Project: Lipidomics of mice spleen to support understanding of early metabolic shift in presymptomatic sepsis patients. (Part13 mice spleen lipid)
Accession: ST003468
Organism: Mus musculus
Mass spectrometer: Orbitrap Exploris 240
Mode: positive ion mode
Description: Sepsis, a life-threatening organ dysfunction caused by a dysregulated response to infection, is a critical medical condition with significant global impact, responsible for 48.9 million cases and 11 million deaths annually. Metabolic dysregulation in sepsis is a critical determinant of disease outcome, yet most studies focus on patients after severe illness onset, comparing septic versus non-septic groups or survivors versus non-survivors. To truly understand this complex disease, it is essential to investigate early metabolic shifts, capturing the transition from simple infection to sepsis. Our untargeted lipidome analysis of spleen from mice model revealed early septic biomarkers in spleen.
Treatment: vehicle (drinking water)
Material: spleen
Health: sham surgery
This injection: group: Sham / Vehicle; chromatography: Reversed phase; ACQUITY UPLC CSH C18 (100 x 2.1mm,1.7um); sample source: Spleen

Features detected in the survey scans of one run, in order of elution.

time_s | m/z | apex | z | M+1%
925 | 1443.006 | 7.4e5 | 1 | 89
926 | 878.256 | 2.7e6 | - | -
926 | 1128.316 | 2.6e6 | 1 | 110
926 | 1366.404 | 1.7e6 | 1 | 132
926 | 790.692 | 1.4e6 | 1 | 56
926 | 795.648 | 6.9e5 | 1 | 53
926 | 811.623 | 4.7e5 | 1 | 44
926 | 1184.379 | 4.6e5 | 1 | 106
926 | 846.754 | 3.7e5 | 1 | 59
926 | 832.739 | 3.6e5 | 1 | 66
928 | 1473.975 | 9.1e5 | 1 | 96
928 | 1112.376 | 8.5e5 | 1 | 112
928 | 1451.996 | 5.6e5 | 1 | 77
928 | 920.747 | 4.5e5 | - | -
928 | 816.708 | 2.5e6 | 1 | 54
928 | 858.756 | 7.0e5 | 1 | 55
928 | 946.771 | 6.5e5 | 1 | 61
928 | 756.702 | 4.5e5 | 1 | 59
928 | 946.842 | 4.0e5 | 1 | 56
928 | 916.797 | 3.6e5 | 1 | 62
929 | 1495.037 | 1.2e6 | 1 | 79
929 | 821.663 | 1.1e6 | 1 | 56
929 | 837.638 | 7.6e5 | 1 | 51
929 | 872.771 | 7.2e5 | 1 | 54
929 | 844.736 | 7.0e5 | 1 | 47
929 | 623.002 | 5.0e5 | 2 | 89
929 | 921.756 | 4.7e5 | 1 | 43
929 | 923.767 | 4.3e5 | 1 | 58
930 | 1064.793 | 7.1e5 | 2 | 153
930 | 1064.292 | 3.4e5 | - | -
932 | 1230.421 | 2.3e6 | 1 | 113
932 | 847.679 | 9.2e5 | 1 | 58
932 | 898.787 | 6.8e5 | 1 | 60
932 | 863.653 | 6.0e5 | 1 | 61
932 | 884.771 | 4.2e5 | 1 | 57
933 | 842.723 | 1.8e6 | 1 | 57
933 | 1189.318 | 3.4e5 | 1 | 101
935 | 868.739 | 2.3e6 | 1 | 66
935 | 873.695 | 1.1e6 | 1 | 63
935 | 889.669 | 8.9e5 | 1 | 58
935 | 961.818 | 5.4e5 | 1 | 70
935 | 910.788 | 4.2e5 | 1 | 64
935 | 481.413 | 3.6e5 | 2 | 77
937 | 1441.423 | 1.3e6 | 1 | 123
937 | 1440.422 | 8.8e5 | - | -
937 | 924.801 | 4.9e5 | 1 | 65
938 | 899.710 | 2.0e6 | 1 | 65
938 | 915.684 | 1.5e6 | 1 | 67
938 | 950.818 | 1.3e6 | 1 | 67
938 | 936.802 | 8.6e5 | 1 | 66
938 | 922.784 | 8.3e5 | 1 | 64
939 | 1101.302 | 3.3e5 | 2 | 191
939 | 1202.335 | 1.8e6 | 1 | 119
939 | 830.724 | 8.2e5 | 1 | 63
939 | 944.770 | 5.4e5 | 1 | 77
939 | 835.678 | 4.5e5 | 1 | 51
939 | 1258.397 | 3.3e5 | 1 | 124
940 | 1475.991 | 3.3e5 | 1 | 80
940 | 886.786 | 3.3e5 | 1 | 61
941 | 1471.037 | 1.3e6 | 1 | 90
941 | 856.739 | 7.8e5 | 1 | 67
941 | 861.695 | 3.5e5 | 1 | 65
941 | 1186.395 | 4.4e5 | 1 | 116
942 | 880.718 | 2.5e6 | 1 | 67
942 | 936.781 | 1.2e6 | 1 | 69
942 | 885.674 | 1.0e6 | 1 | 61
942 | 922.769 | 1.0e6 | 1 | 65
942 | 1497.053 | 4.6e5 | 1 | 80
942 | 908.749 | 4.5e5 | 1 | 72
942 | 901.648 | 4.2e5 | 1 | 75
943 | 740.677 | 6.9e5 | 1 | 54
943 | 771.648 | 5.7e5 | 1 | 35
943 | 822.754 | 4.3e5 | 1 | 54
944 | 1304.440 | 1.7e6 | 1 | 114
944 | 766.692 | 1.1e6 | 1 | 59
945 | 948.788 | 4.3e5 | 1 | 71
946 | 792.708 | 3.4e6 | 1 | 57
946 | 797.663 | 1.7e6 | 1 | 58
946 | 848.770 | 1.4e6 | 1 | 57
946 | 813.637 | 9.4e5 | 1 | 58
946 | 834.755 | 7.0e5 | 1 | 62
947 | 839.654 | 1.8e6 | 1 | 55
947 | 823.679 | 3.3e6 | 1 | 57
947 | 874.785 | 2.8e6 | 1 | 62
947 | 860.771 | 1.3e6 | 1 | 63
947 | 925.726 | 4.9e5 | 1 | 63
947 | 941.700 | 4.4e5 | 1 | 54
947 | 976.832 | 3.3e5 | 1 | 63
948 | 920.770 | 1.1e6 | 1 | 62
949 | 865.669 | 3.4e6 | 1 | 56
949 | 637.017 | 4.5e5 | 2 | 76
950 | 886.787 | 2.8e6 | 1 | 62
951 | 891.684 | 4.3e6 | 1 | 62
951 | 927.820 | 3.8e6 | 1 | 38
951 | 912.802 | 3.8e6 | 1 | 61
951 | 1276.353 | 1.5e6 | 1 | 123
951 | 1332.416 | 3.7e5 | 1 | 122
953 | 1261.414 | 3.6e5 | 1 | 118
954 | 894.755 | 7.4e5 | 1 | 59
954 | 780.708 | 4.2e5 | - | -
954 | 202.078 | 2.1e6 | 1 | 11
954 | 1175.818 | 3.9e5 | 2 | 175
955 | 728.659 | 1.7e6 | 1 | 51
955 | 937.797 | 4.1e5 | - | -
955 | 980.862 | 3.5e5 | 1 | 72
956 | 742.675 | 2.5e6 | 1 | 50
956 | 920.770 | 1.6e6 | 1 | 56
956 | 683.601 | 1.3e6 | 1 | 56
956 | 1378.458 | 1.1e6 | 1 | 129
956 | 1435.521 | 3.4e5 | 1 | 140
956 | 946.786 | 1.0e6 | 1 | 75
956 | 806.723 | 6.1e5 | 1 | 54
956 | 925.727 | 5.7e5 | 1 | 56
956 | 976.832 | 4.9e5 | 1 | 70
956 | 951.741 | 4.4e5 | 1 | 65
956 | 941.700 | 4.1e5 | 1 | 87
956 | 862.784 | 3.8e5 | - | -
956 | 495.428 | 3.7e5 | 2 | 74
956 | 1002.849 | 3.3e5 | 1 | 67
957 | 721.553 | 1.1e6 | 1 | 44
957 | 989.847 | 5.6e5 | 1 | 75
957 | 978.846 | 4.5e5 | - | -
957 | 967.715 | 3.5e5 | 1 | 63
958 | 832.739 | 8.9e5 | 1 | 65
958 | 837.694 | 3.8e5 | 1 | 63
959 | 862.773 | 4.6e5 | 2 | 109
960 | 858.755 | 1.4e6 | 1 | 63
960 | 863.710 | 6.1e5 | 1 | 57
960 | 879.685 | 3.4e5 | 1 | 59
961 | 884.770 | 9.3e5 | 1 | 60
961 | 889.726 | 5.1e5 | 1 | 52
963 | 1350.372 | 1.2e6 | 1 | 123
964 | 768.708 | 9.6e5 | 1 | 52
964 | 815.653 | 6.5e5 | 1 | 63
964 | 824.768 | 6.5e5 | 1 | 52
964 | 951.817 | 3.7e5 | - | -
964 | 794.723 | 3.5e6 | 1 | 53
964 | 922.786 | 2.6e6 | 1 | 58
964 | 850.784 | 1.8e6 | 1 | 58
964 | 799.679 | 1.6e6 | 1 | 51
964 | 927.742 | 1.1e6 | 1 | 68
964 | 978.848 | 8.8e5 | 1 | 67
964 | 943.715 | 7.5e5 | 1 | 73
964 | 836.771 | 7.1e5 | 1 | 65
964 | 964.833 | 4.5e5 | 1 | 73
966 | 841.668 | 2.5e6 | 1 | 64
966 | 862.786 | 3.3e6 | 1 | 61
966 | 1452.477 | 7.0e5 | 1 | 140
967 | 900.279 | 1.2e6 | 1 | 87
967 | 899.279 | 6.9e5 | - | -
967 | 1250.340 | 4.2e5 | 2 | 135
967 | 936.687 | 3.5e5 | - | -
967 | 861.769 | 3.3e5 | - | -
970 | 202.078 | 4.0e6 | 1 | 15
970 | 203.086 | 7.1e5 | - | -
970 | 912.800 | 5.5e5 | - | -
970 | 962.703 | 5.0e5 | 1 | 82
970 | 886.785 | 4.8e5 | 1 | 84
970 | 988.719 | 4.1e5 | - | -
970 | 935.683 | 4.0e5 | - | -
970 | 218.195 | 3.3e5 | - | -
970 | 804.489 | 3.3e5 | - | -
970 | 939.694 | 3.3e5 | - | -
970 | 968.865 | 9.8e5 | 1 | 62
970 | 913.797 | 8.9e5 | - | -
970 | 982.881 | 8.6e5 | 1 | 61
970 | 945.715 | 7.0e5 | 1 | 67
970 | 971.730 | 5.5e5 | 1 | 77
971 | 782.723 | 8.2e5 | 1 | 69
971 | 961.700 | 4.7e5 | - | -
972 | 924.801 | 3.8e6 | 1 | 68
972 | 896.770 | 1.1e6 | 1 | 55
972 | 948.801 | 8.9e5 | 1 | 68
972 | 939.813 | 6.8e5 | - | -
972 | 809.743 | 4.6e5 | - | -
972 | 838.786 | 4.6e5 | 1 | 62
972 | 923.789 | 1.2e6 | - | -
972 | 952.832 | 6.3e5 | 1 | 66
972 | 978.849 | 5.1e5 | 1 | 70
973 | 980.864 | 1.1e6 | 1 | 57
973 | 1424.391 | 9.1e5 | 1 | 126
973 | 966.847 | 5.6e5 | 1 | 62
973 | 927.742 | 4.1e5 | 1 | 74
973 | 943.717 | 3.6e5 | 1 | 68
974 | 808.739 | 7.1e5 | - | -
974 | 929.757 | 9.9e5 | 1 | 63
974 | 945.731 | 6.1e5 | - | -
975 | 1100.312 | 3.2e6 | 2 | 193
976 | 839.710 | 6.4e5 | 1 | 59
976 | 936.288 | 6.0e5 | 2 | 179
976 | 855.684 | 3.7e5 | 1 | 47
976 | 721.580 | 3.5e5 | 1 | 49
976 | 860.771 | 2.5e6 | 1 | 55
977 | 865.726 | 1.2e6 | 1 | 57
977 | 881.700 | 6.5e5 | 1 | 60
978 | 886.786 | 1.7e6 | 1 | 60
978 | 907.716 | 5.2e5 | 1 | 63
978 | 891.742 | 7.7e5 | 1 | 68
978 | 950.817 | 6.2e5 | 1 | 71
978 | 955.773 | 3.3e5 | 1 | 63
980 | 912.801 | 7.0e5 | 1 | 71
980 | 968.860 | 3.4e5 | 1 | 62
982 | 1137.321 | 2.1e6 | 2 | 222
982 | 833.748 | 9.8e5 | - | -
982 | 870.836 | 5.6e5 | - | -
983 | 828.792 | 3.0e6 | - | -
983 | 884.855 | 1.1e6 | - | -
983 | 856.819 | 8.4e5 | - | -
983 | 855.813 | 8.0e5 | - | -
983 | 913.894 | 4.6e5 | 1 | 54
983 | 899.875 | 3.9e5 | 1 | 74
983 | 827.710 | 3.0e6 | 1 | 63
983 | 864.802 | 1.8e6 | 1 | 65
983 | 973.798 | 1.2e6 | 2 | 117
983 | 843.684 | 1.2e6 | 1 | 48
983 | 973.298 | 6.5e5 | - | -
983 | 801.694 | 4.8e5 | 1 | 49
983 | 1498.411 | 3.3e5 | 1 | 107
984 | 869.699 | 3.4e6 | 1 | 63
984 | 796.739 | 2.2e6 | 1 | 45
984 | 852.795 | 9.9e5 | 1 | 52
984 | 512.416 | 3.3e5 | - | -
984 | 438.379 | 4.5e5 | - | -
984 | 848.516 | 3.3e5 | - | -
985 | 938.703 | 5.3e5 | - | -
985 | 937.700 | 3.6e5 | - | -
986 | 203.086 | 1.2e6 | - | -
986 | 947.732 | 8.0e5 | 1 | 63
986 | 888.801 | 7.1e5 | - | -
986 | 964.718 | 7.0e5 | 1 | 62
986 | 774.564 | 3.8e5 | - | -
986 | 218.700 | 3.6e5 | - | -
986 | 227.451 | 3.5e5 | - | -
986 | 915.815 | 8.4e5 | - | -
986 | 893.829 | 6.9e5 | - | -
986 | 700.598 | 5.9e5 | - | -
986 | 973.745 | 4.6e5 | - | -
986 | 963.712 | 4.4e5 | - | -
986 | 941.828 | 4.3e5 | - | -
987 | 970.878 | 9.2e5 | 1 | 58
987 | 810.602 | 4.0e5 | - | -
988 | 982.880 | 1.9e6 | 1 | 70
988 | 968.865 | 1.3e6 | 1 | 51
988 | 954.847 | 9.4e5 | 1 | 73
988 | 1174.331 | 1.8e6 | 2 | 197
988 | 931.774 | 1.6e6 | 1 | 63
988 | 810.755 | 8.0e5 | - | -
990 | 1010.808 | 1.1e6 | 2 | 120
990 | 1010.307 | 4.2e5 | - | -
992 | 866.815 | 5.2e5 | - | -
992 | 811.758 | 4.4e5 | - | -
992 | 815.710 | 3.6e5 | - | -
993 | 836.770 | 7.6e5 | 1 | 54
993 | 841.726 | 3.6e5 | 1 | 63
993 | 883.716 | 3.5e5 | 1 | 54
993 | 862.786 | 1.3e6 | 1 | 68
993 | 867.742 | 6.7e5 | 1 | 59
995 | 1211.841 | 2.3e6 | 2 | 166
995 | 888.802 | 1.7e6 | 1 | 62
995 | 1211.340 | 8.7e5 | - | -
995 | 893.757 | 8.6e5 | 1 | 61
995 | 909.731 | 4.6e5 | 1 | 62
995 | 919.773 | 4.6e5 | 1 | 59
995 | 914.817 | 8.8e5 | 1 | 69
995 | 970.880 | 3.9e5 | 1 | 66
997 | 1047.317 | 3.4e5 | 2 | 202
1001 | 871.715 | 1.9e6 | 1 | 49
1001 | 1248.350 | 1.1e6 | 2 | 166
1001 | 892.833 | 3.1e6 | 1 | 65
1001 | 880.831 | 1.4e6 | 1 | 50
1001 | 992.744 | 3.4e5 | 1 | 45
1002 | 923.747 | 4.3e6 | 1 | 64
1002 | 824.770 | 3.0e6 | 1 | 56
1002 | 202.078 | 2.1e6 | 1 | 12
1002 | 829.725 | 6.7e5 | 1 | 50
1002 | 866.818 | 5.1e5 | 1 | 73
1002 | 203.086 | 4.2e5 | - | -
1002 | 917.828 | 3.5e5 | - | -
1003 | 984.896 | 2.1e6 | 1 | 70
1003 | 933.789 | 1.8e6 | 1 | 64
1003 | 970.880 | 1.1e6 | 1 | 56
1003 | 949.761 | 9.2e5 | 1 | 61
1003 | 956.863 | 7.3e5 | 1 | 68
1003 | 954.847 | 3.4e5 | 1 | 63
1003 | 1084.326 | 3.4e5 | 2 | 202
1005 | 1285.360 | 5.6e5 | 2 | 243
1009 | 1121.836 | 4.1e5 | 2 | 170
1011 | 890.816 | 7.0e5 | 1 | 62
1011 | 838.786 | 5.7e5 | 1 | 49
1011 | 864.801 | 3.9e5 | 1 | 54
1011 | 972.895 | 3.7e5 | 1 | 64
1011 | 1322.369 | 3.6e5 | 2 | 251
1011 | 916.832 | 5.8e5 | 1 | 68
1012 | 1338.277 | 4.1e6 | 1 | 89
1012 | 1316.294 | 4.1e5 | 1 | 86
1013 | 675.678 | 2.6e6 | 1 | 46
1013 | 1332.317 | 1.0e6 | - | -
1013 | 680.634 | 8.4e5 | 1 | 42
1013 | 1354.252 | 7.5e5 | 1 | 79
1013 | 1026.996 | 4.1e5 | 1 | 82
1013 | 1337.259 | 3.8e5 | - | -
1015 | 1359.878 | 6.9e5 | 2 | 178
1015 | 1158.846 | 3.3e5 | 2 | 143
1017 | 904.833 | 3.5e6 | 1 | 64
1017 | 960.896 | 1.9e6 | 1 | 69
1017 | 930.849 | 1.4e6 | 1 | 65
1017 | 883.773 | 9.0e5 | 1 | 62
1017 | 925.762 | 8.2e5 | 1 | 62
1017 | 986.911 | 7.1e5 | 1 | 69
1017 | 946.881 | 6.9e5 | 1 | 66
1017 | 935.804 | 6.2e5 | 1 | 71
1018 | 878.817 | 1.9e6 | 1 | 63
1018 | 909.789 | 1.6e6 | 1 | 61
1018 | 934.879 | 1.2e6 | 1 | 61
1018 | 852.802 | 1.0e6 | 1 | 59
1018 | 908.864 | 6.7e5 | 1 | 56
1018 | 857.757 | 5.3e5 | 1 | 53
1018 | 899.746 | 4.1e5 | 1 | 68
1018 | 920.865 | 3.9e5 | 1 | 73
1033 | 880.833 | 6.3e5 | 1 | 58
1033 | 936.896 | 3.9e5 | 1 | 64
1033 | 885.789 | 3.3e5 | 1 | 66
1047 | 908.864 | 3.8e5 | 1 | 64
1188 | 371.241 | 4.4e5 | - | -
1192 | 228.105 | 7.8e5 | - | -
1210 | 488.301 | 3.4e5 | - | -
1234 | 488.301 | 5.8e5 | - | -
1236 | 721.579 | 4.3e5 | - | -
1260 | 388.394 | 3.9e6 | 1 | 27
1260 | 360.363 | 1.8e6 | 1 | 29
1260 | 304.300 | 4.8e5 | 1 | 25
1260 | 473.265 | 4.7e5 | - | -
1261 | 488.301 | 3.7e6 | 1 | 33
1261 | 415.212 | 1.7e6 | 1 | 24
1261 | 734.570 | 8.3e5 | - | -
1261 | 760.585 | 6.4e5 | 1 | 40
1261 | 295.957 | 6.3e5 | - | -
1261 | 758.570 | 5.6e5 | 1 | 62
1261 | 474.286 | 5.5e5 | - | -
1261 | 810.602 | 5.4e5 | 1 | 69
1261 | 752.561 | 4.9e5 | - | -
1261 | 368.425 | 4.2e5 | 1 | 25
1261 | 685.436 | 3.7e5 | 1 | 47
1261 | 226.952 | 1.4e6 | 1 | 5
1261 | 430.914 | 5.7e5 | 1 | 6
1261 | 272.944 | 4.9e5 | 1 | 17
1262 | 362.926 | 4.4e5 | - | -
1262 | 395.411 | 3.7e5 | 1 | 23
1263 | 288.922 | 7.6e5 | 1 | 5
1273 | 379.014 | 8.1e5 | - | -
1273 | 736.543 | 6.3e5 | - | -
1273 | 388.394 | 5.9e5 | 1 | 29
1273 | 415.212 | 4.7e5 | - | -
1273 | 488.301 | 4.5e5 | - | -
